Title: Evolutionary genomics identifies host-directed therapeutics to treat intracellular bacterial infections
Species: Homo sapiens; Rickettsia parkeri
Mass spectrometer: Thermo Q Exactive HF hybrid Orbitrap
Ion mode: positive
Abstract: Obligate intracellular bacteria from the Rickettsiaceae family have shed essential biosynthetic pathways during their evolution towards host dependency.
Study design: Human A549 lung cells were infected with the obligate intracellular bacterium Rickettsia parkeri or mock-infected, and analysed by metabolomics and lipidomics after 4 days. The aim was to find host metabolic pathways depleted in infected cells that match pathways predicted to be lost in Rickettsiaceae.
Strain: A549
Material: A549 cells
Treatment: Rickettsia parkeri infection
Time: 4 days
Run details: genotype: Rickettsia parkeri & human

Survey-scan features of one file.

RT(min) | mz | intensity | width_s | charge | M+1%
8.20 | 214.0316 | 2.7e5 | 21 | - | -
8.21 | 200.1757 | 1.6e6 | 4 | 1 | 14
8.21 | 260.1604 | 1.0e6 | 5 | 1 | 10
8.21 | 118.0614 | 6.9e5 | 4 | - | -
8.21 | 260.1716 | 4.8e5 | 5 | - | -
8.21 | 225.1573 | 4.7e5 | 2 | - | -
8.21 | 193.0642 | 2.8e5 | 4 | - | -
8.22 | 515.2185 | 9.6e5 | 5 | 1 | 26
8.22 | 74.0600 | 1.1e6 | 1 | - | -
8.23 | 134.0972 | 6.5e5 | 3 | - | -
8.24 | 164.0293 | 2.1e6 | 5 | 1 | 6
8.24 | 189.1233 | 1.5e6 | 3 | 1 | 8
8.24 | 263.0736 | 6.8e5 | 4 | - | -
8.24 | 457.2442 | 5.6e5 | 3 | 1 | 27
8.24 | 186.1487 | 5.3e5 | 3 | 1 | 12
8.24 | 283.9881 | 2.6e5 | 4 | - | -
8.24 | 206.1021 | 2.6e5 | 3 | - | -
8.24 | 239.1000 | 1.9e6 | 6 | 1 | 9
8.24 | 246.1446 | 9.8e5 | 3 | - | -
8.24 | 389.2141 | 9.4e5 | 3 | 1 | 16
8.24 | 359.2650 | 8.7e5 | 4 | 1 | 19
8.24 | 579.2957 | 6.0e5 | 4 | 1 | 33
8.24 | 305.0693 | 5.9e5 | 3 | - | -
8.24 | 84.0444 | 4.3e5 | 5 | - | -
8.24 | 555.3608 | 4.1e5 | 5 | 1 | 19
8.24 | 318.1657 | 4.0e5 | 3 | - | -
8.24 | 268.1265 | 3.7e5 | 3 | - | -
8.24 | 213.0635 | 3.2e5 | 3 | - | -
8.24 | 329.2181 | 2.9e5 | 5 | - | -
8.24 | 382.2445 | 2.9e5 | 3 | - | -
8.24 | 292.1265 | 2.7e5 | 7 | - | -
8.25 | 95.0603 | 1.6e6 | 1 | - | -
8.25 | 142.0474 | 1.4e6 | 3 | - | -
8.25 | 298.0036 | 3.2e5 | 5 | - | -
8.25 | 340.1477 | 2.4e5 | 3 | - | -
8.26 | 214.0772 | 7.3e5 | 30 | - | -
8.26 | 121.0624 | 3.2e5 | 3 | - | -
8.27 | 406.1316 | 1.7e6 | 3 | 1 | 12
8.27 | 205.1181 | 7.2e5 | 3 | - | -
8.27 | 351.0683 | 4.0e5 | 3 | - | -
8.27 | 332.1213 | 3.2e5 | 3 | - | -
8.27 | 314.1376 | 3.0e5 | 3 | - | -
8.27 | 373.2805 | 2.9e5 | 4 | - | -
8.27 | 310.1394 | 1.5e6 | 3 | 1 | 14
8.27 | 195.0797 | 9.0e5 | 3 | - | -
8.27 | 291.0821 | 3.3e5 | 3 | - | -
8.27 | 291.0949 | 2.9e5 | 2 | - | -
8.27 | 313.0639 | 2.5e5 | 2 | - | -
8.28 | 156.9636 | 8.8e5 | 10 | - | -
8.28 | 330.1392 | 7.0e5 | 3 | 1 | 20
8.28 | 262.1282 | 5.3e5 | 3 | - | -
8.28 | 217.0614 | 4.1e5 | 3 | - | -
8.28 | 203.1137 | 3.1e5 | 3 | - | -
8.28 | 384.1497 | 2.5e5 | 3 | - | -
8.28 | 276.9224 | 2.3e5 | 8 | - | -
8.29 | 270.1446 | 2.2e6 | 6 | 1 | 13
8.29 | 83.0603 | 1.6e6 | 2 | - | -
8.29 | 279.6858 | 6.7e5 | 4 | 2 | 37
8.29 | 244.1289 | 3.5e5 | 3 | - | -
8.29 | 316.2341 | 5.3e5 | 4 | - | -
8.30 | 74.0964 | 1.9e6 | 8 | - | -
8.30 | 278.1166 | 7.1e5 | 3 | 1 | 10
8.30 | 90.9766 | 3.5e5 | 5 | - | -
8.30 | 330.1657 | 2.7e5 | 4 | - | -
8.31 | 156.0928 | 8.2e5 | 3 | - | -
8.31 | 590.2905 | 6.6e5 | 4 | 1 | 34
8.31 | 269.1117 | 6.5e5 | 5 | - | -
8.31 | 568.3086 | 2.7e6 | 4 | 1 | 31
8.31 | 113.0839 | 1.4e6 | 5 | 1 | 7
8.31 | 657.2345 | 2.6e5 | 5 | 1 | 34
8.31 | 178.9456 | 2.5e5 | 8 | - | -
8.32 | 83.0604 | 1.9e6 | 3 | - | -
8.32 | 391.2363 | 2.5e5 | 5 | 1 | 23
8.33 | 430.3021 | 8.6e5 | 4 | 1 | 25
8.33 | 135.1014 | 7.7e5 | 3 | - | -
8.33 | 345.1879 | 4.4e5 | 3 | 1 | 13
8.33 | 400.2188 | 3.4e5 | 3 | - | -
8.34 | 100.0756 | 1.8e6 | 8 | - | -
8.34 | 162.0219 | 1.5e6 | 4 | 1 | 8
8.34 | 342.1657 | 5.3e5 | 8 | - | -
8.34 | 77.0390 | 3.2e5 | 2 | - | -
8.34 | 401.2025 | 2.9e5 | 5 | - | -
8.34 | 183.0739 | 7.7e5 | 4 | - | -
8.34 | 112.1118 | 3.6e5 | 2 | - | -
8.34 | 371.1925 | 3.0e5 | 4 | - | -
8.34 | 401.2869 | 2.7e5 | 5 | - | -
8.34 | 255.0947 | 2.6e5 | 3 | - | -
8.35 | 608.3512 | 3.0e6 | 4 | 2 | 66
8.35 | 118.0862 | 1.9e6 | 3 | - | -
8.35 | 311.1235 | 9.3e5 | 4 | 1 | 17
8.35 | 297.1079 | 5.5e5 | 3 | - | -
8.35 | 232.1653 | 4.9e5 | 5 | - | -
8.35 | 157.1699 | 3.8e5 | 5 | - | -
8.35 | 223.0121 | 3.1e5 | 4 | - | -
8.35 | 198.1764 | 2.6e5 | 41 | - | -
8.36 | 373.2556 | 3.4e5 | 4 | - | -
8.36 | 144.9821 | 3.0e5 | 43 | - | -
8.37 | 204.0437 | 1.0e6 | 3 | 1 | 7
8.37 | 84.0808 | 7.5e5 | 4 | 1 | 10
8.37 | 265.1215 | 7.3e5 | 3 | 1 | 11
